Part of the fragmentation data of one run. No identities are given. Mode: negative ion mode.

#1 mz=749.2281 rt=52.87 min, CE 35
{299.1002, 100%}  {284.0641, 44%}  {593.2347, 44%}  {594.2390, 30%}  {575.2050, 29%}  {300.0936, 29%}  {576.3283, 17%}  {561.3519, 17%}  {449.2855, 14%}  {285.0499, 13%}  {562.3560, 9%}  {579.2789, 7%}  {473.0988, 6%}  {450.3229, 5%}  {441.1313, 5%}  {706.3260, 3%}  {580.3122, 3%}  {341.1646, 3%}  {732.4385, 3%}  {731.2083, 3%}  {442.2114, 2%}  {629.2606, 2%}

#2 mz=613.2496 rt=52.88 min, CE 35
{595.5708, 100%}  {569.4264, 94%}  {594.5524, 90%}  {306.1025, 62%}  {553.3580, 51%}  {522.4216, 48%}  {567.5252, 29%}  {491.5771, 27%}  {305.2828, 24%}  {449.2618, 23%}  {545.3353, 20%}  {392.2284, 18%}  {468.2939, 17%}  {417.3071, 16%}  {580.6866, 16%}  {549.2589, 16%}  {551.1597, 15%}  {568.6278, 14%}  {489.1348, 14%}  {585.4609, 14%}  {450.4708, 14%}  {431.2828, 13%}

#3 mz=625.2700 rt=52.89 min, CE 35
{481.3346, 100%}  {523.2971, 56%}  {563.4675, 10%}  {449.5121, 5%}  {581.0984, 3%}  {537.2275, 3%}

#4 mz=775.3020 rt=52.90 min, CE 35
{731.4341, 100%}

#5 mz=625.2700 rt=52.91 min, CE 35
{481.3514, 100%}  {523.3414, 52%}  {482.3328, 26%}  {524.3441, 18%}  {563.3531, 13%}  {564.4590, 6%}  {449.3741, 5%}  {565.2654, 2%}

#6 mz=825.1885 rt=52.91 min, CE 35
{782.1410, 100%}  {808.1720, 4%}  {785.8639, 4%}  {795.0894, 3%}  {794.0110, 3%}  {807.4212, 3%}  {649.5370, 2%}  {619.4625, 2%}

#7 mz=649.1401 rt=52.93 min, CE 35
{473.4033, 100%}  {631.4081, 45%}  {605.4725, 30%}  {589.2551, 17%}  {313.1686, 16%}  {604.0325, 14%}  {630.2596, 12%}  {604.8648, 12%}  {504.3433, 10%}  {588.4214, 9%}  {613.4796, 8%}  {455.4525, 8%}  {587.3295, 7%}  {505.2630, 6%}  {523.2620, 4%}  {400.9762, 4%}  {487.3048, 3%}  {503.4081, 3%}  {607.4756, 3%}  {472.3344, 3%}  {586.1665, 3%}  {517.2327, 3%}

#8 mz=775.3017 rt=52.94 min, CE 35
{731.3630, 100%}

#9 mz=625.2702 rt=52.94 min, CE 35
{481.2933, 100%}  {523.2850, 53%}  {482.3895, 31%}  {524.4248, 18%}  {563.3332, 11%}  {564.4570, 5%}  {449.2911, 5%}

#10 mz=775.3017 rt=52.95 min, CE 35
{732.4564, 100%}  {731.4019, 24%}

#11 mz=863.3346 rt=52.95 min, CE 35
{845.3979, 100%}  {545.2220, 100%}  {563.2350, 42%}  {269.1260, 22%}  {593.3793, 5%}  {819.2351, 5%}  {299.2760, 3%}

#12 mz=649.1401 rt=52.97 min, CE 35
{472.9794, 100%}  {605.2729, 84%}  {631.4232, 71%}  {607.4807, 53%}  {604.1534, 42%}  {630.4035, 36%}  {569.4326, 31%}  {455.3165, 30%}  {523.3487, 29%}  {613.4368, 29%}  {313.2443, 28%}  {563.4388, 26%}  {586.7018, 23%}  {612.6592, 20%}  {587.7174, 19%}  {565.2119, 17%}  {504.5068, 17%}  {606.2438, 16%}  {589.4214, 13%}  {588.3542, 13%}  {634.3834, 13%}  {335.1011, 13%}

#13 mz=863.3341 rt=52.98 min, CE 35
{845.3582, 100%}  {545.2118, 93%}  {563.2524, 43%}  {269.1457, 22%}  {593.4319, 6%}  {818.6368, 3%}  {299.2718, 3%}  {819.4460, 2%}

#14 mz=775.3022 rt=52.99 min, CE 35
{732.4105, 100%}  {731.4189, 30%}

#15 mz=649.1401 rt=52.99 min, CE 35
{475.3824, 100%}  {474.7526, 26%}  {633.4390, 21%}  {632.5098, 13%}  {615.1956, 9%}  {607.4750, 9%}  {473.4819, 8%}  {589.6970, 4%}  {315.0146, 3%}  {522.7151, 3%}  {461.2816, 3%}  {606.8582, 3%}  {439.8099, 3%}  {507.4700, 2%}  {619.3401, 2%}  {533.3898, 2%}  {629.0908, 2%}  {417.3463, 2%}  {313.1489, 2%}

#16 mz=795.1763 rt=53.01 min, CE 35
{751.2820, 100%}  {651.4564, 34%}  {772.8452, 14%}  {718.3631, 14%}  {693.1588, 13%}  {709.6292, 13%}  {777.3776, 10%}  {726.5074, 10%}  {406.2493, 9%}  {632.5214, 7%}  {749.7197, 7%}  {762.4821, 7%}  {733.4705, 7%}  {619.4431, 6%}  {763.7368, 6%}  {650.7325, 5%}  {703.1724, 5%}  {776.4550, 5%}  {785.6859, 5%}  {342.0123, 5%}  {652.6680, 4%}  {378.2180, 4%}

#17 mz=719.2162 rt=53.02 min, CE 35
{674.7107, 100%}  {545.2425, 88%}  {563.3188, 35%}  {269.0444, 34%}  {696.5296, 28%}  {675.3533, 12%}  {449.2761, 8%}  {599.2252, 4%}  {701.4158, 4%}  {673.3726, 3%}  {573.2975, 3%}  {575.3354, 2%}

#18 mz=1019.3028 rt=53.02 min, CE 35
{975.1144, 100%}  {889.3677, 46%}  {868.9271, 37%}  {871.6381, 30%}  {601.3938, 28%}  {1001.3535, 27%}  {664.2839, 26%}  {987.5159, 24%}  {975.7323, 24%}  {452.2665, 23%}  {1000.2659, 22%}  {826.6492, 19%}  {588.5538, 19%}  {942.7971, 19%}  {939.8151, 18%}  {986.3149, 17%}  {823.5015, 16%}  {980.6100, 12%}  {388.8715, 12%}  {587.2629, 11%}  {684.1934, 9%}  {565.3333, 9%}

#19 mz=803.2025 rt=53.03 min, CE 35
{759.2045, 100%}  {587.2535, 15%}  {545.2894, 8%}  {605.3428, 7%}  {780.5381, 5%}  {771.3671, 4%}  {785.2394, 4%}  {761.2811, 3%}  {743.3694, 3%}  {661.1633, 3%}  {711.1172, 2%}  {767.5851, 2%}  {640.7071, 2%}  {785.8688, 2%}  {659.2959, 2%}  {641.5405, 2%}

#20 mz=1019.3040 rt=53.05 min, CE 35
{975.3358, 100%}  {986.2891, 87%}  {903.0703, 79%}  {1001.3684, 69%}  {889.5493, 55%}  {674.6293, 40%}  {597.2495, 39%}  {562.2744, 33%}  {705.6102, 29%}  {960.4636, 25%}  {812.4948, 25%}  {969.6078, 23%}  {1000.4834, 23%}  {856.9281, 22%}  {843.5577, 21%}  {965.6960, 20%}  {835.7439, 18%}  {919.2697, 16%}  {659.2554, 14%}  {942.3268, 13%}  {956.3330, 12%}  {957.7737, 12%}

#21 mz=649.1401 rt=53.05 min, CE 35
{473.3843, 100%}  {631.2957, 77%}  {605.3635, 47%}  {632.2986, 46%}  {589.4716, 33%}  {474.4052, 32%}  {607.2580, 21%}  {506.3026, 16%}  {578.0584, 14%}  {606.2806, 14%}  {570.3474, 12%}  {457.2514, 12%}  {505.3314, 12%}  {487.6701, 10%}  {590.4509, 10%}  {588.5109, 10%}  {543.2221, 9%}  {472.7169, 8%}  {550.5392, 8%}  {456.1214, 8%}  {484.5383, 7%}  {603.1801, 7%}

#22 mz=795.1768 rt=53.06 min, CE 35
{751.2949, 100%}  {762.2875, 33%}  {750.6526, 28%}  {777.3956, 24%}  {602.3705, 18%}  {776.4845, 17%}  {749.9443, 15%}  {619.3886, 15%}  {748.9360, 14%}  {718.2767, 13%}  {561.3994, 13%}  {699.6232, 13%}  {639.6901, 10%}  {651.6019, 10%}  {597.5407, 10%}  {650.5733, 10%}  {629.0333, 10%}  {618.5282, 9%}  {763.3144, 9%}  {506.7940, 9%}  {675.5645, 9%}  {759.0159, 9%}

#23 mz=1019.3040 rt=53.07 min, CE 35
{976.3906, 100%}  {975.3596, 28%}  {1002.3582, 23%}  {750.2435, 15%}  {915.6639, 10%}  {858.5632, 9%}  {558.7410, 7%}  {898.2518, 6%}  {856.3805, 6%}  {844.9261, 6%}  {746.4116, 6%}  {933.3558, 6%}  {794.9810, 6%}  {586.1442, 5%}  {922.4573, 5%}  {972.2203, 5%}  {726.6559, 4%}  {713.4603, 4%}  {779.1611, 4%}  {988.6082, 4%}  {868.4202, 4%}  {493.7310, 3%}

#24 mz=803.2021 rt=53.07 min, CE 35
{759.3583, 100%}  {758.5418, 18%}  {587.2090, 16%}  {785.4284, 6%}  {563.3376, 5%}  {661.2191, 5%}  {605.2549, 5%}  {780.8745, 4%}  {784.2151, 3%}  {671.3204, 2%}  {719.4005, 2%}  {606.3071, 2%}

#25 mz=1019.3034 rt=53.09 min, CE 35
{976.4131, 100%}  {975.2976, 74%}  {957.5848, 11%}  {299.1663, 10%}  {307.3435, 10%}  {441.8663, 9%}  {916.4167, 8%}  {933.4128, 8%}  {387.4617, 8%}  {846.1393, 8%}  {633.2825, 7%}  {990.1470, 6%}  {343.3613, 6%}  {1001.3611, 6%}  {533.5619, 5%}  {603.5984, 5%}  {826.3795, 5%}  {983.3665, 5%}  {801.2324, 5%}  {429.1131, 5%}  {538.5218, 5%}  {897.3824, 4%}

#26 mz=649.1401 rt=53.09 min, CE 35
{473.4346, 100%}  {631.2532, 97%}  {632.1982, 49%}  {474.2919, 44%}  {588.6650, 26%}  {606.5314, 25%}  {627.8893, 25%}  {589.3761, 24%}  {587.5285, 23%}  {457.2711, 22%}  {480.7341, 18%}  {455.2977, 17%}  {472.3682, 16%}  {590.3098, 15%}  {618.6210, 15%}  {560.2046, 13%}  {619.2402, 13%}  {367.2438, 11%}  {605.2198, 10%}  {529.5094, 9%}  {613.5486, 9%}  {505.2587, 9%}

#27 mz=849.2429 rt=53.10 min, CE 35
{805.3207, 100%}  {804.4592, 20%}  {653.3746, 5%}  {831.4734, 4%}

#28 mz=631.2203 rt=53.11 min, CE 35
{613.4095, 100%}  {221.0809, 70%}  {409.2281, 52%}  {569.1857, 49%}  {469.3597, 35%}  {487.1691, 28%}  {468.7591, 28%}  {571.2249, 18%}  {587.3442, 16%}  {438.3674, 15%}  {529.2540, 11%}  {251.1584, 10%}  {595.3940, 9%}  {506.3138, 9%}  {427.2542, 8%}  {467.3337, 7%}  {405.4191, 7%}  {381.2202, 6%}  {586.0350, 6%}  {455.4711, 6%}  {213.0982, 6%}  {513.2006, 6%}

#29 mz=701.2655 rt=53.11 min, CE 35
{657.3146, 100%}  {683.2080, 13%}  {557.4105, 8%}  {655.5041, 8%}  {641.4488, 7%}  {625.2656, 6%}  {563.3703, 6%}  {545.6382, 6%}  {588.4780, 5%}  {678.6993, 5%}  {507.5303, 4%}  {576.6313, 4%}  {627.1355, 4%}  {615.2686, 4%}  {679.6889, 4%}  {658.0922, 4%}  {598.5320, 3%}  {554.5431, 3%}  {581.3073, 3%}  {629.3583, 3%}  {417.2220, 3%}  {361.2561, 3%}

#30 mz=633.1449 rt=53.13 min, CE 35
{614.2452, 100%}  {615.3570, 72%}  {221.0702, 56%}  {570.2945, 47%}  {470.2571, 45%}  {409.2676, 45%}  {410.2217, 40%}  {222.1154, 38%}  {469.2556, 35%}  {488.2497, 29%}  {573.3868, 22%}  {589.4418, 21%}  {571.3528, 20%}  {306.2452, 20%}  {588.4319, 19%}  {439.1844, 18%}  {572.3542, 17%}  {251.1233, 16%}  {530.2852, 15%}  {597.4423, 15%}  {468.3707, 15%}  {586.3688, 14%}

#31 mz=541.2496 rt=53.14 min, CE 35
{497.3054, 100%}  {397.3913, 34%}  {526.4558, 30%}  {435.4971, 27%}  {481.4150, 26%}  {205.0578, 23%}  {513.3360, 21%}  {204.1318, 21%}  {485.1714, 20%}  {376.7172, 19%}  {247.2787, 18%}  {279.2068, 18%}  {461.1700, 17%}  {301.2711, 16%}  {244.9855, 16%}  {479.7540, 16%}  {465.2473, 15%}  {203.1039, 15%}  {522.9439, 14%}  {523.6264, 13%}  {473.2669, 13%}  {495.6827, 12%}

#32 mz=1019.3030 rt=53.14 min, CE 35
{977.5248, 100%}  {653.1813, 58%}  {971.6709, 39%}  {975.9995, 35%}  {844.1520, 31%}  {1003.2172, 30%}  {988.9342, 27%}  {961.2402, 25%}  {325.2369, 25%}  {903.7317, 23%}  {989.8766, 22%}  {906.9366, 18%}  {781.6833, 13%}  {875.4213, 12%}  {945.4794, 11%}  {813.3943, 11%}  {389.2599, 10%}  {976.8472, 10%}  {619.3997, 10%}  {929.3755, 10%}  {959.7086, 9%}  {479.3209, 9%}

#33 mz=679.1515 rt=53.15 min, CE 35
{635.3345, 100%}  {535.2868, 89%}  {660.7958, 87%}  {661.5193, 64%}  {646.3874, 60%}  {634.2743, 44%}  {618.0755, 38%}  {660.0303, 34%}  {341.3463, 28%}  {502.7037, 23%}  {327.9297, 22%}  {619.4620, 22%}  {510.3431, 19%}  {628.3388, 18%}  {616.2336, 16%}  {446.3260, 16%}  {577.3132, 15%}  {505.5242, 12%}  {593.3054, 12%}  {324.1927, 11%}  {563.4280, 11%}  {584.2879, 11%}

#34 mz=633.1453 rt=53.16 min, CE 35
{614.3732, 100%}  {470.1807, 78%}  {615.3727, 68%}  {469.1546, 62%}  {221.0699, 54%}  {570.2953, 49%}  {488.2791, 41%}  {222.2018, 38%}  {410.3108, 35%}  {471.3148, 34%}  {589.2438, 34%}  {571.5020, 34%}  {409.3144, 33%}  {305.9473, 19%}  {597.3556, 18%}  {588.4229, 18%}  {411.1690, 17%}  {487.1562, 17%}  {587.4769, 16%}  {573.4768, 16%}  {529.7115, 14%}  {251.1843, 14%}

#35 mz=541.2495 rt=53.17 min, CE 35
{523.2052, 100%}  {495.3123, 67%}  {481.4128, 51%}  {203.1751, 44%}  {497.3094, 26%}  {453.3519, 26%}  {498.7956, 25%}  {205.0815, 22%}  {499.4211, 21%}  {227.0909, 20%}  {466.4186, 20%}  {454.3342, 17%}  {241.9836, 16%}  {410.1025, 16%}  {390.7538, 15%}  {213.0379, 14%}  {474.7670, 13%}  {455.3099, 11%}  {175.0074, 10%}  {379.3566, 9%}  {359.3655, 8%}  {441.4466, 8%}

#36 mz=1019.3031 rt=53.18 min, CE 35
{977.5962, 100%}  {989.7290, 79%}  {975.9783, 58%}  {734.2289, 43%}  {653.2485, 42%}  {1003.4589, 36%}  {921.2505, 35%}  {732.5239, 30%}  {976.7749, 23%}  {504.3022, 20%}  {617.3923, 20%}  {563.2401, 19%}  {609.7285, 18%}  {960.7743, 15%}  {526.0799, 14%}  {510.7494, 13%}  {525.3651, 13%}  {572.4397, 12%}  {1004.6831, 12%}  {326.0849, 11%}  {845.2106, 10%}  {314.2946, 9%}

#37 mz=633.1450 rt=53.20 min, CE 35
{616.2901, 100%}  {615.1985, 89%}  {471.2608, 47%}  {489.6589, 36%}  {590.3335, 32%}  {472.2997, 32%}  {597.6465, 32%}  {222.1827, 31%}  {572.4966, 30%}  {465.7593, 28%}  {411.2938, 28%}  {470.2542, 26%}  {573.3556, 24%}  {508.0834, 19%}  {440.3099, 17%}  {221.2134, 16%}  {585.8320, 16%}  {593.8896, 15%}  {434.0989, 15%}  {587.4588, 14%}  {325.1377, 14%}  {297.2224, 13%}

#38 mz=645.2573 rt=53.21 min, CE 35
{613.2635, 100%}  {569.4184, 47%}  {627.2326, 3%}  {482.4661, 3%}

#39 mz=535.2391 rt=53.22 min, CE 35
{493.3060, 100%}  {475.3107, 86%}  {431.3608, 9%}  {517.3214, 5%}

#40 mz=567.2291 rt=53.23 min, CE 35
{387.2230, 100%}  {369.0804, 96%}  {523.3072, 52%}  {549.4932, 17%}  {429.5278, 16%}  {411.3991, 16%}  {537.2982, 14%}  {548.5223, 14%}  {435.2368, 11%}  {391.3740, 9%}  {459.3914, 9%}  {531.1869, 9%}  {351.3781, 8%}  {520.6411, 8%}  {511.1763, 8%}  {481.5305, 7%}  {196.9924, 7%}  {479.3508, 6%}  {519.3276, 6%}  {190.1142, 6%}  {271.0395, 5%}  {504.4667, 5%}

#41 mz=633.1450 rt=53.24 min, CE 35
{615.3130, 100%}  {616.2296, 77%}  {590.2661, 58%}  {573.4225, 47%}  {572.4846, 33%}  {571.5425, 30%}  {222.0428, 26%}  {526.9517, 23%}  {597.0344, 23%}  {508.2899, 22%}  {439.2193, 20%}  {589.2787, 19%}  {223.0696, 19%}  {502.6762, 17%}  {469.5005, 16%}  {528.9986, 16%}  {471.1552, 16%}  {489.0697, 16%}  {379.0214, 14%}  {411.2740, 14%}  {424.1546, 14%}  {472.1733, 14%}

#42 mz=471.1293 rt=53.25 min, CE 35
{307.1552, 100%}  {424.2832, 87%}  {427.2755, 63%}  {163.0586, 46%}  {325.1470, 19%}  {425.2186, 7%}  {423.2759, 6%}  {145.0856, 4%}  {289.1071, 2%}

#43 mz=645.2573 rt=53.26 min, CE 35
{613.3715, 100%}  {569.3326, 37%}  {601.2690, 2%}

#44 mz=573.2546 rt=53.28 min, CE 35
{529.3100, 100%}  {555.4457, 97%}  {513.2729, 89%}  {174.8802, 26%}  {337.3044, 21%}  {235.1933, 21%}  {173.0011, 20%}  {527.1606, 20%}  {455.5090, 20%}  {485.5405, 14%}  {355.1107, 12%}  {493.5480, 12%}  {537.3597, 11%}  {545.2944, 11%}  {216.8477, 10%}  {319.0020, 10%}  {469.3864, 9%}  {397.1868, 9%}  {215.1440, 9%}  {233.1643, 9%}  {331.3334, 8%}  {471.1768, 7%}

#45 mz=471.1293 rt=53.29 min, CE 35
{307.1846, 100%}  {424.3280, 84%}  {427.2346, 74%}  {162.9494, 44%}  {325.1085, 17%}  {425.3243, 16%}  {423.4747, 14%}  {144.9931, 5%}  {289.1431, 3%}

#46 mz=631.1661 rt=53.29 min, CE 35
{469.2853, 100%}  {569.2154, 41%}  {487.2643, 39%}  {613.3738, 38%}  {221.1088, 27%}  {409.2952, 22%}  {529.2570, 16%}  {325.1518, 12%}  {589.3029, 11%}  {467.2176, 10%}  {405.3304, 9%}  {571.2563, 8%}  {587.4421, 8%}  {251.1977, 7%}  {323.2335, 7%}  {525.3174, 6%}  {367.2705, 5%}  {365.2611, 4%}  {485.1607, 4%}  {595.4413, 3%}  {213.2025, 3%}  {427.2547, 3%}

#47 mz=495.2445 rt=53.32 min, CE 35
{449.3509, 100%}  {351.2759, 44%}  {369.3007, 21%}  {143.0559, 8%}  {476.4126, 7%}  {293.2020, 6%}  {219.0664, 4%}  {477.4560, 3%}  {451.3976, 2%}  {346.2332, 2%}

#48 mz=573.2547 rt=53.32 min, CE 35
{555.2831, 100%}  {556.4175, 98%}  {530.1746, 77%}  {513.2985, 46%}  {174.9680, 38%}  {514.3107, 30%}  {173.1096, 28%}  {455.3111, 24%}  {235.0370, 19%}  {456.4814, 13%}  {335.0339, 11%}  {537.4406, 11%}  {467.5087, 10%}  {493.3932, 9%}  {511.2639, 8%}  {542.3769, 8%}  {398.3107, 7%}  {471.3339, 6%}  {440.1432, 6%}  {453.2738, 5%}  {494.6943, 5%}  {454.3061, 5%}

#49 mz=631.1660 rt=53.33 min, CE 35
{469.2822, 100%}  {569.2322, 42%}  {487.1680, 33%}  {529.2008, 21%}  {613.3411, 18%}  {467.2340, 15%}  {221.1826, 13%}  {325.2033, 11%}  {409.3066, 10%}  {571.2449, 8%}  {365.1599, 7%}  {323.1581, 6%}  {405.2087, 5%}  {587.4380, 5%}  {589.2149, 3%}  {506.1894, 3%}  {485.3171, 3%}  {251.1400, 3%}  {367.1196, 2%}  {381.2064, 2%}  {525.3099, 2%}  {595.3182, 2%}

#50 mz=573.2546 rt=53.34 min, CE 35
{530.3378, 100%}  {556.3170, 29%}  {529.6173, 25%}  {513.3198, 16%}  {514.3291, 15%}  {555.2647, 12%}  {455.5305, 7%}  {456.4578, 4%}  {200.0291, 3%}  {175.1298, 3%}  {442.4054, 3%}  {487.4416, 3%}  {398.2769, 3%}  {494.4559, 2%}  {337.8391, 2%}  {486.3589, 2%}

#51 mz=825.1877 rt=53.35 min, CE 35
{781.3609, 100%}  {780.7007, 21%}  {739.3415, 3%}

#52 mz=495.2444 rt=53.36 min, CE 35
{449.3969, 100%}  {351.2519, 54%}  {369.3001, 20%}  {476.3971, 18%}  {451.3400, 14%}  {143.0254, 12%}  {477.3898, 11%}  {450.2720, 5%}  {465.2846, 4%}  {293.1966, 4%}  {363.2975, 3%}  {435.2343, 3%}  {295.3244, 3%}  {219.1248, 2%}  {331.3631, 2%}

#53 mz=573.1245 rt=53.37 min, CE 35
{529.2269, 100%}  {513.2667, 18%}  {555.3876, 13%}  {455.4144, 7%}  {487.2234, 5%}  {397.4342, 3%}  {235.0418, 3%}  {174.7952, 3%}  {191.1577, 2%}

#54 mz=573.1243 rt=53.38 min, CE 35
{529.2177, 100%}  {555.3243, 7%}  {487.2967, 4%}  {513.3003, 4%}  {455.4556, 4%}  {174.9727, 3%}  {467.4534, 3%}  {335.1166, 3%}  {397.2967, 3%}  {554.6486, 2%}

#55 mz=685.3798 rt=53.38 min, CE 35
{523.4337, 100%}  {477.4965, 11%}  {522.5919, 7%}  {505.5066, 4%}  {667.4303, 3%}

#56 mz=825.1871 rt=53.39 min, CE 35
{781.3097, 100%}  {780.5107, 8%}  {807.4110, 2%}

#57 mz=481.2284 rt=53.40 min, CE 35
{463.3020, 100%}  {421.3004, 62%}  {305.3077, 54%}  {435.2613, 54%}  {175.0744, 32%}  {160.8909, 25%}  {462.3750, 22%}  {230.2278, 18%}  {156.9344, 15%}  {420.6696, 14%}  {363.3974, 13%}  {452.3016, 10%}  {437.4132, 9%}  {419.3644, 8%}  {392.3031, 8%}  {347.1378, 7%}  {283.0389, 7%}  {349.3445, 7%}  {425.2017, 7%}  {395.3770, 6%}  {143.0847, 6%}  {409.3594, 6%}

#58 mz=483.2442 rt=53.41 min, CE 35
{437.3394, 100%}

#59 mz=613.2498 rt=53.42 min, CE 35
{275.2159, 100%}  {557.3851, 83%}  {192.9952, 83%}  {337.1551, 75%}  {569.4872, 43%}  {507.3788, 36%}  {235.0580, 31%}  {595.3371, 23%}  {565.3533, 20%}  {355.1826, 20%}  {527.3265, 10%}  {585.5287, 10%}  {587.1230, 9%}  {257.1996, 9%}  {567.4106, 9%}  {231.2768, 8%}  {553.5454, 8%}  {551.4639, 8%}  {575.3545, 7%}  {357.3055, 7%}  {306.2381, 6%}  {205.1045, 6%}

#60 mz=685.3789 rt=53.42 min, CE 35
{523.3665, 100%}  {477.4622, 12%}  {505.5332, 4%}  {667.4874, 3%}  {521.4439, 2%}

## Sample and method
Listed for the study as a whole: Petroselinum crispum, blank sample
Acquired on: LTQ-FT (Thermo Fisher Scientific)
Sample: tissue: shoot; treatment: cultivation shelf grown; organism: Petroselinum crispum
Dataset: LC-MS analysis of parsley
